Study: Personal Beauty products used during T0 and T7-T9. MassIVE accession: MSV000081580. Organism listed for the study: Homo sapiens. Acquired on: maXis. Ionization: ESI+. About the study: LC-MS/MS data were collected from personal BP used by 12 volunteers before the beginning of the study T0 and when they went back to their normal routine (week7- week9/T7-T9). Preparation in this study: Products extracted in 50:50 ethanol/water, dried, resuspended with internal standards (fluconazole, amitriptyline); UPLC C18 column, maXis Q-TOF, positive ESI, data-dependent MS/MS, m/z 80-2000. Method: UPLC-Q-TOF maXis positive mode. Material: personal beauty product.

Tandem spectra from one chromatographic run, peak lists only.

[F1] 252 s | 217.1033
strong (>30%): 109.1056 125.0976 151.9354 153.0623 177.0071 183.0996 193.9735 195.9832 205.1041 207.1105 209.0691 217.1069
medium (5-30%): 142.0026 179.1054

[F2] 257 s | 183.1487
strong (>30%): 97.9678 112.9515 112.9684 125.9819 141.9549 147.0765 156.1374 159.9703 164.0831
medium (5-30%): 115.9781

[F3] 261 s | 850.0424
strong (>30%): 168.0333 207.8895 247.9256 279.0256 300.1972 388.9698 528.3328 594.9108 655.4865 676.0087 676.9755 808.0007 809.0156 814.1353 848.4728 850.0360
medium (5-30%): 300.9348 528.7578 542.9497 559.0062 677.9535 756.4086

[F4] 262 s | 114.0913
strong (>30%): 114.0915
medium (5-30%): 113.0234 113.0720 113.9616

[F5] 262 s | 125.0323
strong (>30%): 84.9582 90.0192 125.0309

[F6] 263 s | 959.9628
strong (>30%): 312.0541 471.3371 481.4775 559.6646 571.6501 601.9479 640.8447 683.3371 701.4045 705.9449 716.9051 736.7618 751.0817 823.2934 835.6030 872.0286 895.7165 957.9760 959.9628
medium (5-30%): 462.7490 550.1488 940.9868

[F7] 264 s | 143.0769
strong (>30%): 84.9563 86.0981 113.9619 123.0648 140.0550
medium (5-30%): 127.0037

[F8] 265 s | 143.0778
strong (>30%): 85.0241 97.0256 100.0329 110.0213 111.0394 119.9726 125.9864 132.0717 143.0778
medium (5-30%): 132.0443

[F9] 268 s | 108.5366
strong (>30%): 76.9996 86.9061 87.0043

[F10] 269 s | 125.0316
strong (>30%): 84.9592 85.1012 104.0268 106.9876

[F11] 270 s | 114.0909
strong (>30%): 114.0910
medium (5-30%): 113.9687 114.0572 114.1145

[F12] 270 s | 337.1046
strong (>30%): 337.1060
medium (5-30%): 166.0550 170.9529 175.0318 188.9727 191.9440 192.9396 210.9521 256.0165 257.0896 261.0702 267.0887 277.1759 291.7228 292.3275 320.1409 335.1309

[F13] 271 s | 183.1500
strong (>30%): 95.0870 112.9579 141.9601 151.0254 153.0708 159.9702 164.9885 165.1366 167.1044 171.0542
medium (5-30%): 74.9498 113.9659 156.1324

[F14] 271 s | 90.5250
strong (>30%): 88.0235
medium (5-30%): 88.2269

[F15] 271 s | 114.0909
strong (>30%): 114.0918
medium (5-30%): 97.0707

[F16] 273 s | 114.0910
strong (>30%): 114.0908
weak (<5%): 97.0804

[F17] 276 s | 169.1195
strong (>30%): 85.9634 86.0612 95.0849 101.0915 111.1167 116.9736 133.0973 141.0543 169.1191

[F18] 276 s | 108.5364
strong (>30%): 97.5117 98.5126
medium (5-30%): 88.5091

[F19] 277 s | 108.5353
strong (>30%): 89.5050 97.5138 98.5106
medium (5-30%): 88.5989

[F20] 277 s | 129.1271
strong (>30%): 101.0595 101.0735 109.0206 111.1148 113.9637 118.0317

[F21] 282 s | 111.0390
strong (>30%): 87.0043 91.0273 96.0061 98.8929 99.0153
medium (5-30%): 99.9733

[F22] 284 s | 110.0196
strong (>30%): 77.9971 87.0034 88.0253 95.0113 98.0249 105.0145

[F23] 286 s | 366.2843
strong (>30%): 117.0930 157.1225 349.2604
medium (5-30%): 98.8573 99.0816 101.0956 115.0743 158.1263 158.1508 173.1195 215.0529 215.1653 216.1726 221.0679 233.1767 239.0693 267.0982 291.2101 348.3119 350.2585 351.2678 366.2869

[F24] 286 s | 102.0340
strong (>30%): 79.0157 88.0221 97.0295 100.0269
medium (5-30%): 78.9835 83.0450 99.9216

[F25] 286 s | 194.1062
strong (>30%): 126.0645 130.9683 131.0343 133.0537 136.0700 152.0605 154.0724 160.0138 171.9575 172.9574 173.0866 179.0097 181.0181 194.1042

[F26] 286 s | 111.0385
strong (>30%): 87.0035 96.0100 97.0295

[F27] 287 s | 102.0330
strong (>30%): 79.0188 88.0227 97.0271 100.0290
medium (5-30%): 100.0011

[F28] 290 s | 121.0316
strong (>30%): 79.0153 97.0266 101.0216

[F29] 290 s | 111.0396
strong (>30%): 87.0050 88.0204 96.0081 97.9266 99.0159 100.0310

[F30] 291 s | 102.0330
strong (>30%): 79.0166 88.0226 97.0315
medium (5-30%): 84.9582

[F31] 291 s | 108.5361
strong (>30%): 98.5125
medium (5-30%): 87.0025

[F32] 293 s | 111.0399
strong (>30%): 79.0185 87.0025 88.0235 96.8691 97.0257 97.0668 97.1186 99.0121

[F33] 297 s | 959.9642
strong (>30%): 959.9604
medium (5-30%): 124.0857 190.1194 253.1457 292.8407 306.1716 337.0950 350.8692 397.2429 425.8728 484.8070 595.1726 612.3077 615.0656 615.8497 624.9458 635.9571 703.4960 811.0126 861.2192 918.0823 957.9852

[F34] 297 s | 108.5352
strong (>30%): 77.9971 89.0072 97.5136 98.5126

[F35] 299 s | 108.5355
strong (>30%): 77.0031 87.0043 88.5091 89.5069 97.5139 98.5115
medium (5-30%): 88.8386

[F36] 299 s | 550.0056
strong (>30%): 114.9847 115.9589 140.9977 224.1558 246.1260 248.0040 259.9376 284.9848 298.3506 307.0143 324.2231 339.9446 371.9789 453.8587 487.0467 489.1021 519.0025 526.9897 533.0868 539.4998 541.0015
medium (5-30%): 250.9083

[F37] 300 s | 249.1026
strong (>30%): 129.0553 130.0554 136.0678 171.1049 189.0383 189.1149 213.0114 230.0757 231.1565 249.1016
medium (5-30%): 84.0408 186.8362 187.0048 191.0224 199.0652 204.0749

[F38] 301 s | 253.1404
strong (>30%): 253.1390
medium (5-30%): 119.0815 127.0553 157.9859 194.9938 197.0089 208.9457 211.0909 211.1411 219.0950 230.8210 234.9469
weak (<5%): 169.0735

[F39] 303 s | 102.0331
strong (>30%): 79.0166 88.0210 97.0256
medium (5-30%): 84.9563 91.0292

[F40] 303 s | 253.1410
strong (>30%): 253.1415
medium (5-30%): 80.9461 101.0036 115.9824 125.0332 162.0144 181.9851 183.9130 193.9737 211.0892 211.9421 212.9911 216.9347 230.0011 234.9043 234.9470 235.1634 245.1725

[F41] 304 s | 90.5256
strong (>30%): 79.0161 90.5254

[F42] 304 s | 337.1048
strong (>30%): 337.1049
medium (5-30%): 97.1040 97.9915 124.9510 166.9657 221.1508 238.0409 248.9943 255.1235 268.9307 273.0082 295.1964 308.8841 313.2107 319.2167 319.2736 321.2730 321.3122 335.2182

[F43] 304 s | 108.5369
strong (>30%): 88.0235 98.5107 106.5235
medium (5-30%): 90.9458 98.6519

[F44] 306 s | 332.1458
strong (>30%): 149.0563 161.0214 205.0161 228.0778 228.9854 262.1315 270.0501 284.1431 291.1153 303.9566 311.0752 315.1119
medium (5-30%): 145.0632 231.0930 243.1193 249.1135 266.9133

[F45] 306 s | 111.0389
strong (>30%): 77.9954 79.0162 87.0017 88.0104 96.0113 97.0257 99.0136 108.0207
medium (5-30%): 95.9108 100.0131

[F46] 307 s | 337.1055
strong (>30%): 192.0672 259.1244 294.2821 337.1037
medium (5-30%): 169.1203 195.0969 198.0821 213.8917 216.8910 224.9365 228.9436 240.0482 279.0925 291.1224 291.2819 318.0780 331.2231 334.9238
weak (<5%): 93.8640

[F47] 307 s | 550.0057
strong (>30%): 113.9660 249.1640 255.0635 273.1104 298.3543 382.9286 386.4769 395.0358 433.1330 470.9926 498.4900 505.1209 526.4983 526.9858 528.9827 530.9598 533.2802 536.7795 538.5266 540.5168 547.3416 548.0813

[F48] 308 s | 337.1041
strong (>30%): 337.1042
medium (5-30%): 89.0600 101.0657 133.1182 145.0107 208.9576 211.0693 239.0698 250.0906 259.2429 267.0728 277.0627 292.9638 309.1118 316.0498 317.8548 319.2670 319.3167 320.2232 321.2022 335.3934
weak (<5%): 200.1075

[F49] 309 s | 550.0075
strong (>30%): 80.0508 107.9647 115.9569 133.9728 176.9017 214.9193 229.9223 233.0164 236.9597 245.9424 282.9484 295.1968 298.3476 317.9434 350.7955 480.0487 519.0009 519.5062 526.0047 526.9813 527.9866 536.9962

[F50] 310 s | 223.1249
strong (>30%): 223.1274
medium (5-30%): 85.1031 97.9679 119.0014 140.0316 140.0621 142.1805 159.9738 160.9912 181.0049 195.1273 202.1089 215.0794

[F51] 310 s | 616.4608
strong (>30%): 117.0963 217.0724 329.0267 414.9576 425.8897 467.2247 600.4312 601.4439 616.4604
medium (5-30%): 175.1397 233.1748 233.2164 282.9815 287.8986 376.0004 378.8042 392.9204 396.9541 523.3870 551.1102 555.0936 599.4413

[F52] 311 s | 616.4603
strong (>30%): 117.0899 175.1319 177.0497 270.9822 276.9610 313.1300 348.9732 363.0348 364.1379 374.8950 382.2519 385.1413 408.4755 427.2079 441.9317 458.4446 465.0789 467.1390 534.7639 581.4363 599.4392 616.4635

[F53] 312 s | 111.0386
strong (>30%): 77.9990 87.0025 88.0049 94.1202 97.0257 99.0125 100.0330 108.0183

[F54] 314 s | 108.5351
strong (>30%): 87.0043 91.5098 96.0062 97.5145 98.5116
medium (5-30%): 98.5512 99.0096

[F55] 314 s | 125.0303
strong (>30%): 84.9619 89.0185 90.0173

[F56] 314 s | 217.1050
strong (>30%): 81.8968 107.0843 130.9820 133.9680 134.8923 148.9923 194.1093 195.0105 217.1069

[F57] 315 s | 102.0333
strong (>30%): 79.0158 82.0220 88.0236 91.0218 97.0270
medium (5-30%): 100.0327

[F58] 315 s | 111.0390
strong (>30%): 83.0488 97.0277 99.0125
medium (5-30%): 83.0868 96.0102 100.0191

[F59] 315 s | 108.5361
strong (>30%): 87.0007 89.9420 98.0231

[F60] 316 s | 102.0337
strong (>30%): 79.0169 88.0207 97.0275
medium (5-30%): 88.0739 100.0271 102.0312
